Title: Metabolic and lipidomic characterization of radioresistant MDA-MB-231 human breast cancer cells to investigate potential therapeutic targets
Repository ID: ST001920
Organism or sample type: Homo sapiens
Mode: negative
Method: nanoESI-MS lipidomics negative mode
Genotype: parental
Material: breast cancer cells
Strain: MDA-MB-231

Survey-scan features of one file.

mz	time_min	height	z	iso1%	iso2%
613.5	1.78	2.9e3	-	-	-
836.9	1.78	2.6e3	-	-	-
611.8	1.78	4.7e3	-	-	-
605.8	1.78	2.5e3	-	-	-
808.5	1.79	6.1e3	-	-	-
836.6	1.79	4.0e3	1	59	-
540.1	1.79	3.9e3	-	-	-
718.6	1.79	3.8e3	-	-	-
888.6	1.79	3.4e3	-	-	-
591.1	1.79	3.2e3	-	-	-
580.0	1.79	2.7e3	-	-	-
1065.9	1.79	2.7e3	-	-	-
773.5	1.79	2.5e3	-	-	-
788.9	1.79	6.3e3	-	-	-
595.2	1.79	4.9e3	-	-	-
576.2	1.79	3.5e3	-	-	-
649.0	1.79	2.5e3	-	-	-
610.1	1.79	6.1e3	-	-	-
792.5	1.79	2.9e3	-	-	-
1087.8	1.79	2.7e3	1	65	-
634.1	1.79	2.7e3	-	-	-
1015.6	1.79	2.4e3	1	67	-
551.1	1.80	3.2e3	-	-	-
556.7	1.80	4.3e3	-	-	-
510.3	1.80	3.2e3	-	-	-
557.5	1.80	2.8e3	-	-	-
889.6	1.80	2.7e3	-	-	-
622.1	1.80	2.4e3	-	-	-
759.6	1.80	5.9e3	-	-	-
789.6	1.80	3.8e3	-	-	-
581.0	1.80	3.4e3	-	-	-
590.5	1.80	2.7e3	-	-	-
764.5	1.80	2.4e3	-	-	-
578.4	1.80	3.2e3	-	-	-
790.3	1.81	4.2e3	-	-	-
579.0	1.81	2.9e3	-	-	-
538.5	1.81	5.6e3	-	-	-
607.7	1.81	3.8e3	-	-	-
1014.5	1.81	3.4e3	-	-	-
863.7	1.81	5.7e3	-	-	-
719.6	1.81	3.3e3	-	-	-
775.6	1.81	2.9e3	-	-	-
612.4	1.81	4.2e3	-	-	-
1064.5	1.82	2.6e3	-	-	-
593.8	1.82	5.8e3	-	-	-
762.2	1.82	2.4e3	-	-	-
596.6	1.82	3.9e3	-	-	-
774.4	1.82	3.0e3	-	-	-
579.7	1.82	2.9e3	-	-	-
584.0	1.83	5.5e3	-	-	-
615.5	1.83	2.6e3	-	-	-
592.5	1.83	3.1e3	-	-	-
512.1	1.83	3.0e3	-	-	-
508.2	1.83	2.9e3	-	-	-
804.7	1.83	2.6e3	-	-	-
559.2	1.83	6.8e3	-	-	-
568.2	1.83	6.0e3	-	-	-
789.5	1.83	5.8e3	-	-	-
632.2	1.83	3.1e3	-	-	-
1014.4	1.83	3.1e3	-	-	-
556.9	1.83	5.2e3	-	-	-
889.6	1.83	3.4e3	-	-	-
642.1	1.83	2.8e3	-	-	-
619.0	1.83	2.4e3	-	-	-
580.3	1.84	3.7e3	-	-	-
593.1	1.84	3.7e3	-	-	-
775.6	1.84	3.3e3	-	-	-
1061.1	1.84	2.5e3	-	-	-
609.2	1.84	5.5e3	-	-	-
818.3	1.84	4.4e3	1	75	-
578.0	1.84	4.3e3	-	-	-
774.5	1.84	3.4e3	-	-	-
1037.2	1.84	3.3e3	-	-	-
618.1	1.84	3.2e3	-	-	-
805.8	1.84	2.9e3	-	-	-
641.8	1.84	2.5e3	-	-	-
611.6	1.84	4.1e3	-	-	-
589.1	1.84	3.9e3	-	-	-
804.4	1.84	3.3e3	-	-	-
812.2	1.84	2.6e3	1	81	-
773.8	1.84	2.4e3	-	-	-
718.6	1.84	5.6e3	1	62	-
560.4	1.84	5.0e3	-	-	-
612.4	1.84	4.3e3	-	-	-
591.3	1.84	2.7e3	-	-	-
744.6	1.84	2.4e3	-	-	-
1041.4	1.84	2.8e3	-	-	-
844.4	1.84	2.6e3	1	58	-
569.2	1.84	2.4e3	-	-	-
616.3	1.85	5.5e3	-	-	-
808.8	1.85	4.9e3	-	-	-
888.6	1.85	4.6e3	-	-	-
613.1	1.85	4.4e3	-	-	-
864.5	1.85	3.1e3	-	-	-
816.4	1.85	3.0e3	-	-	-
575.6	1.85	2.7e3	-	-	-
790.4	1.85	5.4e3	-	-	-
886.8	1.85	4.2e3	-	-	-
600.2	1.85	2.8e3	-	-	-
862.6	1.85	2.8e3	-	-	-
556.8	1.85	4.8e3	-	-	-
748.6	1.85	4.7e3	1	62	-
592.1	1.85	4.2e3	-	-	-
807.8	1.85	6.7e3	-	-	-
537.8	1.85	4.6e3	-	-	-
833.6	1.85	4.5e3	-	-	-
617.2	1.85	4.2e3	-	-	-
550.1	1.85	3.8e3	-	-	-
615.3	1.85	3.4e3	-	-	-
722.5	1.85	3.4e3	1	50	-
746.6	1.85	2.9e3	-	-	-
507.1	1.85	2.8e3	-	-	-
776.4	1.85	2.6e3	-	-	-
833.6	1.86	4.0e3	-	-	-
640.1	1.86	3.8e3	-	-	-
593.1	1.86	3.5e3	-	-	-
632.6	1.86	3.2e3	-	-	-
552.5	1.86	3.0e3	1	50	-
790.9	1.86	2.6e3	-	-	-
834.5	1.86	4.2e3	-	-	-
589.4	1.86	3.4e3	-	-	-
510.5	1.86	3.4e3	-	-	-
618.0	1.86	3.1e3	-	-	-
1039.5	1.86	2.8e3	-	-	-
609.7	1.86	6.1e3	-	-	-
820.5	1.86	2.7e3	-	-	-
811.7	1.86	2.5e3	-	-	-
716.5	1.86	2.4e3	-	-	-
649.1	1.86	2.4e3	-	-	-
774.5	1.86	3.1e3	-	-	-
1013.3	1.86	2.7e3	-	-	-
911.6	1.86	2.4e3	-	-	-
570.3	1.86	2.4e3	-	-	-
1041.7	1.86	2.4e3	-	-	-
789.2	1.86	6.3e3	-	-	-
835.9	1.86	3.9e3	-	-	-
810.2	1.86	3.8e3	-	-	-
559.5	1.87	6.0e3	-	-	-
775.6	1.87	3.1e3	-	-	-
484.1	1.87	2.4e3	-	-	-
888.6	1.87	4.9e3	-	-	-
590.0	1.87	4.2e3	-	-	-
746.5	1.87	2.9e3	-	-	-
844.6	1.87	2.8e3	-	-	-
835.6	1.87	6.1e3	-	-	-
809.6	1.87	3.7e3	-	-	-
776.6	1.87	3.4e3	-	-	-
507.2	1.87	2.7e3	-	-	-
578.2	1.87	4.8e3	-	-	-
549.8	1.87	3.2e3	-	-	-
838.5	1.87	3.0e3	-	-	-
774.8	1.87	2.9e3	-	-	-
804.5	1.87	2.6e3	-	-	-
1037.8	1.87	2.5e3	-	-	-
596.3	1.87	5.8e3	-	-	-
864.6	1.87	4.3e3	1	50	-
538.6	1.87	4.1e3	-	-	-
805.4	1.87	3.8e3	-	-	-
567.6	1.87	2.8e3	-	-	-
1014.7	1.87	2.8e3	-	-	-
1012.6	1.87	2.4e3	-	-	-
616.9	1.88	3.7e3	-	-	-
580.5	1.88	3.1e3	-	-	-
862.6	1.88	3.1e3	-	-	-
640.0	1.88	3.1e3	-	-	-
693.5	1.88	2.6e3	-	-	-
718.5	1.88	5.2e3	-	-	-
835.3	1.88	4.9e3	-	-	-
588.7	1.88	4.4e3	-	-	-
615.5	1.88	3.8e3	-	-	-
1068.5	1.88	3.6e3	1	52	-
630.8	1.88	3.5e3	-	-	-
883.5	1.88	3.4e3	1	60	-
859.5	1.88	2.8e3	-	-	-
859.7	1.88	2.6e3	-	-	-
864.6	1.88	3.9e3	-	-	-
606.3	1.88	3.7e3	-	-	-
549.2	1.88	3.2e3	-	-	-
833.2	1.88	2.9e3	-	-	-
773.6	1.88	2.5e3	-	-	-
552.2	1.88	3.3e3	-	-	-
1063.6	1.88	2.6e3	-	-	-
508.7	1.89	5.7e3	-	-	-
613.4	1.89	3.9e3	-	-	-
722.6	1.89	2.9e3	1	49	-
721.6	1.89	2.5e3	-	-	-
608.1	1.89	5.9e3	-	-	-
510.8	1.89	4.7e3	-	-	-
784.3	1.89	4.1e3	-	-	-
598.1	1.89	2.9e3	-	-	-
1038.6	1.89	2.7e3	-	-	-
749.5	1.89	2.6e3	-	-	-
534.3	1.89	4.7e3	-	-	-
594.9	1.89	4.6e3	-	-	-
719.6	1.89	3.7e3	-	-	-
1041.7	1.89	2.4e3	-	-	-
818.5	1.89	6.1e3	-	-	-
807.4	1.89	5.5e3	-	-	-
631.1	1.89	3.6e3	-	-	-
887.3	1.89	3.5e3	-	-	-
821.5	1.89	3.0e3	-	-	-
787.8	1.89	6.1e3	-	-	-
587.4	1.89	6.1e3	1	59	-
616.0	1.89	5.6e3	-	-	-
592.2	1.89	4.6e3	-	-	-
861.5	1.89	3.8e3	-	-	-
883.5	1.89	3.2e3	-	-	-
550.1	1.89	3.1e3	-	-	-
591.0	1.89	3.0e3	-	-	-
509.3	1.90	6.5e3	-	-	-
568.2	1.90	5.4e3	-	-	-
589.0	1.90	4.7e3	-	-	-
576.5	1.90	3.2e3	-	-	-
778.6	1.90	2.7e3	-	-	-
764.5	1.90	2.4e3	-	-	-
588.1	1.90	5.1e3	-	-	-
581.4	1.90	3.1e3	-	-	-
791.5	1.90	3.0e3	-	-	-
811.2	1.90	2.6e3	-	-	-
866.4	1.90	2.5e3	-	-	-
567.9	1.90	3.9e3	-	-	-
777.5	1.90	2.7e3	-	-	-
551.4	1.90	2.6e3	-	-	-
597.3	1.90	3.4e3	-	-	-
837.5	1.90	3.0e3	-	-	-
1041.5	1.90	3.0e3	-	-	-
844.4	1.90	2.9e3	1	72	-
1069.1	1.90	2.7e3	-	-	-
863.8	1.90	6.3e3	-	-	-
790.3	1.90	5.0e3	-	-	-
633.1	1.90	3.5e3	-	-	-
595.8	1.90	3.4e3	-	-	-
589.5	1.90	3.4e3	-	-	-
539.9	1.90	3.3e3	-	-	-
838.6	1.90	2.6e3	-	-	-
509.1	1.91	6.8e3	1	46	-
613.3	1.91	4.0e3	-	-	-
746.6	1.91	3.2e3	-	-	-
635.0	1.91	2.7e3	-	-	-
835.6	1.91	5.9e3	-	-	-
863.3	1.91	4.7e3	-	-	-
835.2	1.91	2.9e3	-	-	-
552.4	1.91	2.9e3	-	-	-
1040.2	1.91	2.6e3	-	-	-
818.4	1.91	5.4e3	-	-	-
596.9	1.91	3.8e3	-	-	-
774.5	1.91	3.4e3	-	-	-
791.3	1.91	2.8e3	-	-	-
623.1	1.91	2.5e3	-	-	-
560.5	1.91	5.8e3	-	-	-
596.2	1.91	5.8e3	-	-	-
607.2	1.91	5.6e3	-	-	-
591.1	1.91	3.9e3	-	-	-
614.2	1.91	3.7e3	-	-	-
552.1	1.91	3.4e3	-	-	-
593.4	1.91	3.4e3	-	-	-
813.8	1.91	2.7e3	1	78	-
716.7	1.91	2.4e3	-	-	-
758.2	1.91	6.5e3	1	68	-
615.8	1.91	5.6e3	-	-	-
745.5	1.91	2.4e3	-	-	-
1064.5	1.92	3.3e3	-	-	-
1068.5	1.92	3.0e3	-	-	-
539.0	1.92	6.4e3	-	-	-
810.6	1.92	3.8e3	-	-	-
806.8	1.92	3.7e3	-	-	-
721.5	1.92	3.3e3	-	-	-
719.6	1.92	3.0e3	-	-	-
888.6	1.92	3.8e3	-	-	-
831.4	1.92	3.4e3	-	-	-
775.7	1.92	3.3e3	-	-	-
579.2	1.92	3.2e3	-	-	-
889.6	1.92	3.5e3	-	-	-
1041.2	1.92	2.6e3	-	-	-
538.5	1.93	5.6e3	-	-	-
611.5	1.93	4.5e3	-	-	-
1066.9	1.93	3.5e3	-	-	-
773.8	1.93	3.0e3	-	-	-
1064.3	1.93	2.8e3	-	-	-
538.2	1.93	6.4e3	-	-	-
837.5	1.93	3.1e3	-	-	-
750.6	1.93	3.0e3	-	-	-
596.9	1.93	3.0e3	-	-	-
791.7	1.93	2.8e3	-	-	-
591.5	1.93	2.7e3	-	-	-
538.7	1.93	4.6e3	-	-	-
774.5	1.93	3.1e3	-	-	-
785.1	1.93	5.4e3	-	-	-
758.7	1.93	3.6e3	-	-	-
1088.4	1.93	2.5e3	-	-	-
576.2	1.94	3.3e3	-	-	-
719.6	1.94	3.2e3	-	-	-
747.5	1.94	6.6e3	-	-	-
805.6	1.94	3.6e3	-	-	-
792.5	1.94	2.9e3	1	56	-
883.7	1.94	2.9e3	-	-	-
632.4	1.94	3.4e3	-	-	-
511.2	1.94	5.8e3	-	-	-
590.1	1.94	3.9e3	-	-	-
792.5	1.94	2.7e3	-	-	-
835.6	1.94	5.9e3	1	64	-
818.5	1.94	5.3e3	-	-	-
551.1	1.94	4.5e3	-	-	-
617.7	1.94	2.7e3	-	-	-
812.8	1.94	2.4e3	-	-	-
610.5	1.95	5.3e3	-	-	-
1041.2	1.95	2.9e3	-	-	-
884.8	1.95	2.5e3	-	-	-
539.2	1.95	6.0e3	-	-	-
594.7	1.95	5.0e3	-	-	-
807.2	1.95	4.6e3	-	-	-
762.3	1.95	3.6e3	-	-	-
613.9	1.95	2.8e3	-	-	-
566.7	1.95	5.0e3	-	-	-
560.4	1.95	4.8e3	-	-	-
871.6	1.95	2.5e3	1	81	-
595.3	1.96	5.1e3	-	-	-
592.2	1.96	4.1e3	-	-	-
758.2	1.96	5.7e3	-	-	-
568.5	1.96	3.7e3	-	-	-
1068.7	1.96	3.1e3	-	-	-
792.7	1.96	2.6e3	-	-	-
748.5	1.96	5.4e3	-	-	-
611.9	1.96	5.4e3	-	-	-
888.7	1.96	4.1e3	-	-	-
864.8	1.96	3.5e3	-	-	-
552.2	1.96	3.2e3	-	-	-
639.7	1.96	2.4e3	-	-	-
774.7	1.96	3.1e3	-	-	-
804.6	1.97	3.3e3	-	-	-
832.3	1.97	2.7e3	-	-	-
539.7	1.97	3.4e3	-	-	-
889.7	1.97	2.9e3	-	-	-
759.4	1.97	4.4e3	-	-	-
615.7	1.97	4.3e3	-	-	-
718.6	1.98	5.2e3	-	-	-
593.5	1.98	3.6e3	-	-	-
806.9	1.98	3.4e3	-	-	-
567.9	1.98	4.1e3	-	-	-
883.7	1.99	2.8e3	-	-	-
